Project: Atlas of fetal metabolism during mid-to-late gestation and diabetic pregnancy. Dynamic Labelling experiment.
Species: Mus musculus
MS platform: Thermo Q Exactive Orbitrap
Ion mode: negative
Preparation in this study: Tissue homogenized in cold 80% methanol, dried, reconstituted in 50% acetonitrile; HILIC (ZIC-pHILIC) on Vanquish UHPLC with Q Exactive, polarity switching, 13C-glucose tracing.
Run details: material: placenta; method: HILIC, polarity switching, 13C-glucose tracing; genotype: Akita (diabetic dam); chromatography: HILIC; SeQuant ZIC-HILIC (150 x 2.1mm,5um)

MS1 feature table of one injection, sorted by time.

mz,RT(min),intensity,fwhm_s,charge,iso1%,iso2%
89.0317,3.64,1.5e5,26,-,-,-
237.9311,3.64,5.8e4,128,-,-,-
246.8969,3.64,5.5e4,49,-,-,-
230.1134,3.64,5.3e4,26,-,-,-
220.9350,3.64,4.9e4,135,-,-,-
350.1079,3.64,3.5e4,55,-,-,-
180.9247,3.64,3.2e4,69,-,-,-
224.0262,3.64,2.9e4,33,-,-,-
224.0119,3.64,2.9e4,42,-,-,-
281.1132,3.64,2.0e4,59,-,-,-
138.0546,3.64,1.7e4,149,-,-,-
177.0325,3.69,1.8e5,16,-,-,-
73.0280,3.69,1.1e5,36,-,-,-
143.0447,3.69,9.5e4,20,-,-,-
328.0440,3.69,7.7e4,42,-,-,-
198.9530,3.69,5.6e4,153,-,-,-
199.0146,3.69,5.4e4,16,-,-,-
217.0513,3.69,4.5e4,10,-,-,-
223.0383,3.69,4.2e4,19,-,-,-
339.1062,3.69,2.6e4,33,-,-,-
202.0279,3.69,2.4e4,23,-,-,-
248.0531,3.69,2.3e4,39,-,-,-
220.9966,3.69,2.1e4,16,-,-,-
336.3261,3.69,1.3e4,52,-,-,-
360.0701,3.74,7.6e4,26,-,-,-
312.1711,3.74,2.1e4,155,-,-,-
202.0711,3.74,2.0e4,26,-,-,-
228.2039,3.74,1.6e4,107,-,-,-
820.5672,3.74,1.3e4,19,-,-,-
257.9237,3.74,1.1e4,19,-,-,-
223.1327,3.74,9.3e3,23,-,-,-
151.0749,3.74,9.3e3,43,-,-,-
119.0335,3.80,1.4e5,23,-,-,-
308.1241,3.80,7.3e4,26,-,-,-
173.9828,3.80,4.2e4,19,-,-,-
219.0762,3.80,2.0e4,33,-,-,-
277.1833,3.80,1.4e4,55,-,-,-
260.1279,3.80,1.3e4,39,-,-,-
224.0819,3.80,1.1e4,49,-,-,-
191.1064,3.80,8.5e3,23,-,-,-
250.0358,3.80,8.5e3,16,-,-,-
137.0594,3.80,7.9e3,13,-,-,-
112.0502,3.85,1.8e5,26,-,-,-
204.0629,3.85,8.5e4,13,-,-,-
415.1820,3.85,4.6e4,33,-,-,-
213.0117,3.85,2.4e4,13,-,-,-
153.0907,3.85,1.3e4,49,-,-,-
94.9823,3.85,1.2e4,13,-,-,-
294.2428,3.85,1.0e4,23,-,-,-
281.1497,3.85,8.4e3,26,-,-,-
159.0761,3.91,1.4e5,16,-,-,-
306.0569,3.91,9.3e4,13,-,-,-
164.0566,3.91,4.4e4,26,-,-,-
185.0918,3.91,2.7e4,36,-,-,-
216.1230,3.91,1.4e4,26,-,-,-
215.1024,3.91,1.3e4,26,-,-,-
291.1990,3.91,1.1e4,16,-,-,-
135.0801,3.91,8.9e3,26,-,-,-
88.0390,3.91,8.8e3,20,-,-,-
290.9862,3.91,8.3e3,20,-,-,-
217.0818,3.97,1.6e5,36,-,-,-
156.1016,3.97,1.6e5,30,1,9,-
322.1132,3.97,9.6e4,36,1,13,-
218.1022,3.97,4.6e4,30,-,-,-
320.0910,3.97,4.0e4,17,-,-,-
305.0357,3.97,3.8e4,20,-,-,-
110.0346,3.97,3.7e4,43,-,-,-
209.0895,3.97,1.7e4,65,-,-,-
140.0339,3.97,1.1e4,33,-,-,-
155.0084,4.02,1.6e5,17,1,11,-
162.9590,4.02,1.4e5,36,-,-,-
189.0868,4.02,1.2e5,20,-,-,-
265.0433,4.02,1.1e5,23,1,8,-
145.0604,4.02,6.2e4,20,-,-,-
296.0989,4.02,4.5e4,33,-,-,-
110.0233,4.02,4.4e4,43,-,-,-
200.0553,4.02,4.3e4,27,-,-,-
196.0715,4.02,2.4e4,30,-,-,-
316.1753,4.02,2.3e4,43,-,-,-
371.0069,4.02,2.1e4,13,-,-,-
173.9561,4.02,1.7e4,30,-,-,-
176.0551,4.02,1.6e4,23,-,-,-
175.0112,4.02,1.4e4,13,-,-,-
272.0178,4.02,1.3e4,43,-,-,-
245.0768,4.07,1.2e5,23,1,10,-
198.1123,4.07,1.1e5,30,1,11,-
195.0433,4.07,4.8e4,20,-,-,-
190.0085,4.07,2.2e4,33,-,-,-
144.0651,4.07,1.9e4,74,-,-,-
153.0291,4.07,1.6e4,30,-,-,-
174.0395,4.07,1.2e4,17,-,-,-
197.0044,4.13,7.0e4,20,-,-,-
206.0048,4.13,4.1e4,17,-,-,-
262.9766,4.13,4.0e4,20,-,-,-
253.0489,4.13,3.7e4,23,-,-,-
236.9971,4.13,3.6e4,20,-,-,-
139.0498,4.13,3.4e4,30,-,-,-
302.9689,4.13,3.4e4,17,-,-,-
91.0386,4.13,2.7e4,17,-,-,-
140.9847,4.13,2.6e4,30,-,-,-
209.0531,4.13,1.7e4,20,-,-,-
267.0589,4.13,1.6e4,13,-,-,-
346.0554,4.13,1.2e4,14,-,-,-
128.0385,4.13,1.2e4,14,-,-,-
229.0706,4.13,9.9e3,36,-,-,-
413.1664,4.13,9.7e3,17,-,-,-
361.9445,4.13,9.4e3,17,-,-,-
116.9194,4.13,8.7e3,39,-,-,-
404.1296,4.19,5.6e4,20,-,-,-
144.0288,4.19,5.2e4,26,-,-,-
126.0181,4.19,4.6e4,26,-,-,-
318.0808,4.19,4.4e4,14,-,-,-
136.0268,4.19,4.0e4,23,-,-,-
293.0508,4.19,3.4e4,14,-,-,-
92.0240,4.19,3.0e4,64,-,-,-
192.9885,4.19,2.9e4,14,-,-,-
281.0535,4.19,2.3e4,20,-,-,-
447.2079,4.19,2.3e4,36,-,-,-
304.0652,4.19,2.1e4,14,-,-,-
295.9729,4.19,1.9e4,27,-,-,-
134.0218,4.19,1.7e4,14,-,-,-
210.0430,4.19,1.7e4,23,-,-,-
324.0735,4.19,1.7e4,14,-,-,-
214.9705,4.19,1.5e4,14,-,-,-
245.9975,4.19,1.5e4,14,-,-,-
194.9046,4.19,1.4e4,20,-,-,-
411.1256,4.19,1.2e4,30,-,-,-
190.0496,4.24,1.7e5,16,-,-,-
187.0711,4.24,1.0e5,30,-,-,-
150.0158,4.24,8.2e4,30,-,-,-
313.1371,4.24,7.5e4,13,-,-,-
168.0262,4.24,6.7e4,23,-,-,-
343.1108,4.24,6.6e4,14,-,-,-
142.9906,4.24,6.5e4,17,-,-,-
218.0190,4.24,6.5e4,17,-,-,-
207.0763,4.24,6.0e4,20,-,-,-
334.0256,4.24,2.8e4,14,-,-,-
232.9235,4.24,2.6e4,33,-,-,-
220.0158,4.24,2.5e4,14,-,-,-
267.0977,4.24,2.2e4,30,-,-,-
208.9333,4.24,2.1e4,23,-,-,-
255.9805,4.24,2.0e4,36,-,-,-
229.0581,4.24,2.0e4,13,-,-,-
208.0191,4.24,2.0e4,14,-,-,-
182.0116,4.24,2.0e4,13,-,-,-
245.0380,4.24,1.9e4,23,-,-,-
253.1183,4.24,1.5e4,20,-,-,-
288.1069,4.24,1.3e4,13,-,-,-
231.0223,4.24,1.3e4,13,-,-,-
174.9534,4.24,1.1e4,23,-,-,-
74.0233,4.30,1.2e5,30,-,-,-
144.0440,4.30,1.1e5,16,-,-,-
130.0910,4.30,7.0e4,35,-,-,-
219.0974,4.30,4.3e4,33,-,-,-
104.0339,4.30,4.1e4,23,-,-,-
176.0703,4.30,3.9e4,26,-,-,-
176.0008,4.30,3.5e4,16,-,-,-
84.0441,4.30,3.0e4,23,-,-,-
130.0795,4.30,2.9e4,26,-,-,-
246.0561,4.30,2.6e4,75,-,-,-
152.0702,4.30,2.3e4,152,-,-,-
185.0554,4.30,1.6e4,30,-,-,-
142.0495,4.30,1.3e4,40,-,-,-
94.0284,4.30,1.3e4,49,-,-,-
294.1084,4.30,1.2e4,26,-,-,-
130.0783,4.30,1.2e4,20,-,-,-
150.8881,4.30,1.1e4,16,-,-,-
221.1171,4.30,1.0e4,46,-,-,-
241.0708,4.30,9.6e3,33,-,-,-
172.9565,4.35,1.5e5,39,-,-,-
154.9459,4.35,1.3e5,36,-,-,-
126.9857,4.35,6.7e4,13,-,-,-
226.0821,4.35,4.0e4,20,-,-,-
174.0156,4.35,4.0e4,20,-,-,-
158.0808,4.35,4.0e4,44,-,-,-
283.1629,4.35,4.0e4,16,-,-,-
170.0779,4.35,3.9e4,13,-,-,-
122.9742,4.35,3.9e4,63,-,-,-
131.0829,4.35,3.4e4,20,-,-,-
229.0473,4.35,3.4e4,13,-,-,-
418.1818,4.35,2.6e4,58,-,-,-
417.1783,4.35,2.5e4,16,-,-,-
283.0675,4.35,2.5e4,16,-,-,-
106.9794,4.35,2.3e4,13,-,-,-
208.9845,4.35,2.2e4,23,-,-,-
269.1021,4.35,1.5e4,46,-,-,-
155.9455,4.35,1.4e4,26,-,-,-
223.1077,4.35,1.3e4,36,-,-,-
108.0553,4.35,9.9e3,36,-,-,-
337.0430,4.40,1.7e5,29,1,14,-
161.0440,4.40,7.7e4,26,-,-,-
113.0230,4.40,7.6e4,26,-,-,-
203.0661,4.40,6.5e4,26,-,-,-
301.1193,4.40,3.1e4,19,-,-,-
366.1026,4.40,3.1e4,29,-,-,-
253.0376,4.40,3.1e4,19,-,-,-
185.0206,4.40,2.8e4,22,-,-,-
225.0539,4.40,2.8e4,26,-,-,-
210.0913,4.40,2.0e4,16,-,-,-
182.0557,4.40,2.0e4,19,-,-,-
